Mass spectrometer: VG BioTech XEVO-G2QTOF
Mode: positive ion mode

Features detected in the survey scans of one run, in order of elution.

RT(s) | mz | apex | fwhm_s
296 | 351.113 | 4.7e2 | 2
296 | 592.176 | 3.5e2 | 2
296 | 575.172 | 3.2e2 | 2
296 | 199.986 | 3.8e2 | 1
296 | 208.072 | 2.9e2 | 1
296 | 649.290 | 4.8e2 | 2
297 | 154.988 | 2.7e2 | 2
297 | 141.962 | 5.4e2 | 1
297 | 794.329 | 4.8e2 | 1
297 | 182.986 | 3.6e2 | 1
297 | 209.153 | 4.8e2 | 1
297 | 191.143 | 4.8e2 | 3
297 | 592.183 | 3.4e2 | 2
297 | 370.126 | 4.8e2 | 1
297 | 141.959 | 4.4e2 | 2
297 | 747.316 | 4.0e2 | 1
297 | 457.212 | 2.8e2 | 3
298 | 457.203 | 5.7e2 | 1
298 | 202.126 | 6.6e2 | 2
298 | 182.983 | 2.9e2 | 2
299 | 112.020 | 4.7e2 | 1
299 | 159.968 | 3.5e2 | 1
299 | 182.985 | 4.1e2 | 2
300 | 575.180 | 3.7e2 | 1
300 | 199.988 | 3.8e2 | 5
300 | 457.210 | 2.9e2 | 1
300 | 171.992 | 3.5e2 | 3
300 | 647.121 | 3.4e2 | 1
300 | 154.989 | 3.3e2 | 2
301 | 207.068 | 3.3e2 | 1
301 | 158.004 | 4.0e2 | 5
301 | 171.994 | 2.9e2 | 1
302 | 113.964 | 3.4e2 | 1
302 | 495.154 | 3.2e2 | 1
302 | 133.100 | 3.8e2 | 1
302 | 421.181 | 3.0e2 | 1
302 | 455.153 | 2.9e2 | 2
302 | 495.163 | 3.3e2 | 1
303 | 192.146 | 3.4e2 | 1
303 | 141.959 | 5.2e2 | 3
